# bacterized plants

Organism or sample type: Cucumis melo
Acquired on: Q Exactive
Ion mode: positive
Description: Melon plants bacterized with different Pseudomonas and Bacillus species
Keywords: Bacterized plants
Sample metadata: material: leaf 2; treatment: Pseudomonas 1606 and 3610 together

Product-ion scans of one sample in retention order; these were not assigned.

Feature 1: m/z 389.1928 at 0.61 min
BEGIN PEAKS
(121.0285, 78)
(165.0548, 21)
(182.0814, 100)
END PEAKS

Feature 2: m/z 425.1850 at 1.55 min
BEGIN PEAKS
(86.0605, 1)
(107.0493, 20)
(129.0316, 1)
(157.0475, 18)
(185.0420, 4)
(309.0952, 2)
(319.1018, 2)
(425.1807, 100)
END PEAKS

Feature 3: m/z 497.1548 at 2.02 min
BEGIN PEAKS
(98.9755, 2)
(175.0642, 3)
(193.0756, 3)
(203.0592, 1)
(217.0755, 12)
(219.0176, 20)
(235.0872, 1)
(237.0286, 16)
(259.0859, 8)
(277.0975, 2)
(319.1069, 44)
(337.1172, 44)
(451.1492, 100)
END PEAKS

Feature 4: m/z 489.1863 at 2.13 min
BEGIN PEAKS
(117.0341, 1)
(125.1075, 40)
(137.0971, 1)
(163.0387, 1)
(305.0633, 1)
(350.0928, 1)
(359.4353, 1)
(365.0857, 14)
(432.0088, 1)
(489.1848, 100)
END PEAKS

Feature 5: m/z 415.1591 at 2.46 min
BEGIN PEAKS
(85.0287, 10)
(97.0286, 3)
(127.0392, 4)
(133.0499, 3)
(135.0447, 2)
(163.0393, 100)
(283.0600, 47)
(295.0593, 3)
(309.0764, 10)
(323.0912, 5)
(325.0921, 3)
(337.0705, 18)
(349.0741, 7)
(361.0728, 3)
(367.0819, 4)
(371.1681, 7)
(379.0828, 4)
(397.0928, 6)
END PEAKS

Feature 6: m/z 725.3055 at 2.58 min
BEGIN PEAKS
(152.0709, 22)
(166.0864, 14)
(172.0393, 14)
(182.0816, 29)
(190.0522, 3)
(194.0814, 100)
(204.0659, 92)
(212.0922, 85)
(259.1072, 3)
(283.1063, 3)
(301.1187, 17)
(315.1344, 7)
(319.1288, 11)
(325.1189, 12)
(333.1449, 10)
(351.1558, 3)
(357.1444, 13)
(508.2069, 3)
END PEAKS

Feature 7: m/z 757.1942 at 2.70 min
BEGIN PEAKS
(145.0280, 4)
(147.0441, 27)
(163.0391, 100)
(283.0603, 40)
(299.0541, 4)
(307.0829, 4)
(309.0750, 5)
(313.0709, 64)
(323.0914, 5)
(329.0647, 11)
(337.0708, 28)
(349.0700, 3)
(361.0702, 4)
(367.0811, 6)
(379.0829, 4)
(397.0924, 6)
(415.1037, 17)
(433.1143, 15)
END PEAKS

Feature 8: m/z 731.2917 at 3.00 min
BEGIN PEAKS
(180.0642, 4)
(331.1053, 4)
(335.1010, 2)
(339.1358, 4)
(351.1329, 3)
(377.1120, 3)
(389.1106, 8)
(470.2055, 8)
(483.1799, 9)
(484.1847, 3)
(498.2046, 13)
(514.1959, 24)
(516.2119, 57)
(528.1747, 4)
(542.1905, 100)
(574.2166, 39)
(699.2649, 39)
(731.2905, 57)
END PEAKS

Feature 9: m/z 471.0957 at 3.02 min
BEGIN PEAKS
(98.9844, 100)
(163.0388, 2)
(174.9925, 40)
(177.0557, 1)
(233.0352, 1)
(251.0006, 18)
(309.0423, 6)
END PEAKS

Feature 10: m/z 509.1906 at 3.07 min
BEGIN PEAKS
(98.9755, 7)
(116.9861, 3)
(128.9860, 2)
(143.0019, 3)
(144.9805, 1)
(146.9967, 1)
(158.9968, 5)
(161.0125, 4)
(162.9913, 1)
(170.9962, 3)
(177.0071, 4)
(189.0082, 1)
(201.0074, 4)
(219.0181, 13)
(237.0285, 11)
(331.1430, 27)
(349.1542, 51)
(463.1856, 100)
END PEAKS

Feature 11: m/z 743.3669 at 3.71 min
BEGIN PEAKS
(122.9777, 2)
(136.0029, 2)
(204.9863, 3)
(240.1157, 3)
(351.1435, 20)
(540.2266, 3)
(580.9580, 3)
(595.2889, 6)
(683.3412, 100)
(699.2966, 10)
(743.3708, 56)
END PEAKS

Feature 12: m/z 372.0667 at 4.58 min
BEGIN PEAKS
(98.9843, 100)
(174.9924, 33)
(251.0004, 18)
(327.0079, 5)
END PEAKS

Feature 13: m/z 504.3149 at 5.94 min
BEGIN PEAKS
(96.0780, 1)
(249.0686, 6)
(263.0464, 22)
(298.7468, 1)
(305.1295, 14)
(319.1094, 46)
(361.1938, 36)
(375.1726, 100)
(417.2568, 20)
(431.2350, 49)
(473.3186, 16)
(487.2973, 28)
END PEAKS

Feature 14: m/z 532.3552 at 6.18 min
BEGIN PEAKS
(78.9274, 5)
(92.0857, 5)
(98.8648, 5)
(120.8417, 5)
(260.9303, 5)
(263.0461, 9)
(319.1101, 40)
(375.1726, 100)
(431.2362, 44)
(487.2952, 32)
(532.3566, 34)
END PEAKS

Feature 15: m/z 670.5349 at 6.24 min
BEGIN PEAKS
(81.0705, 5)
(91.0543, 3)
(95.0857, 3)
(111.0443, 3)
(119.0857, 100)
(137.0597, 36)
(147.1169, 2)
(161.0967, 2)
(175.1125, 2)
(231.1746, 6)
(249.1854, 3)
(277.1799, 41)
(277.2091, 2)
(295.1902, 17)
(313.2740, 26)
(351.2178, 15)
(589.4462, 36)
(621.4716, 2)
END PEAKS

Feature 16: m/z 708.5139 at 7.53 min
BEGIN PEAKS
(87.1002, 2)
(268.2591, 2)
(327.0783, 17)
(351.2780, 2)
(383.1407, 41)
(439.2034, 65)
(495.2663, 100)
(495.3771, 3)
(551.3291, 54)
(607.3918, 61)
(621.4346, 2)
(663.4545, 39)
END PEAKS

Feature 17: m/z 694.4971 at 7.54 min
BEGIN PEAKS
(76.0126, 1)
(314.0090, 1)
(327.0768, 13)
(383.1414, 30)
(439.2046, 52)
(495.2669, 100)
(551.3289, 48)
(551.4111, 2)
(607.3915, 42)
(663.4542, 30)
END PEAKS

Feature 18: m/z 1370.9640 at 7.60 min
BEGIN PEAKS
(327.0793, 7)
(383.1407, 24)
(384.1457, 3)
(439.2039, 58)
(440.2067, 20)
(495.2668, 100)
(496.2708, 46)
(551.3297, 45)
(552.3345, 26)
(591.4824, 2)
(607.3921, 50)
(608.3058, 3)
(608.3946, 38)
(663.4559, 69)
(664.4591, 64)
(708.5117, 8)
(709.5187, 4)
(740.4497, 2)
END PEAKS

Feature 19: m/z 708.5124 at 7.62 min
BEGIN PEAKS
(327.0779, 11)
(328.0807, 8)
(383.1411, 21)
(384.1449, 21)
(439.2039, 31)
(440.2068, 47)
(495.2662, 44)
(495.3408, 1)
(496.2698, 100)
(551.3298, 15)
(552.3329, 49)
(607.3917, 9)
(608.3958, 46)
(663.4487, 1)
(664.4578, 32)
END PEAKS

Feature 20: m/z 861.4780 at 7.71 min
BEGIN PEAKS
(75.9713, 2)
(95.0857, 3)
(121.1008, 2)
(137.1310, 2)
(204.1876, 2)
(270.9861, 16)
(288.9964, 4)
(301.2106, 3)
(329.0291, 21)
(335.2581, 4)
(339.2904, 3)
(375.2513, 15)
(583.2535, 28)
(605.2369, 29)
(635.4645, 61)
(641.4372, 3)
(861.4786, 100)
END PEAKS
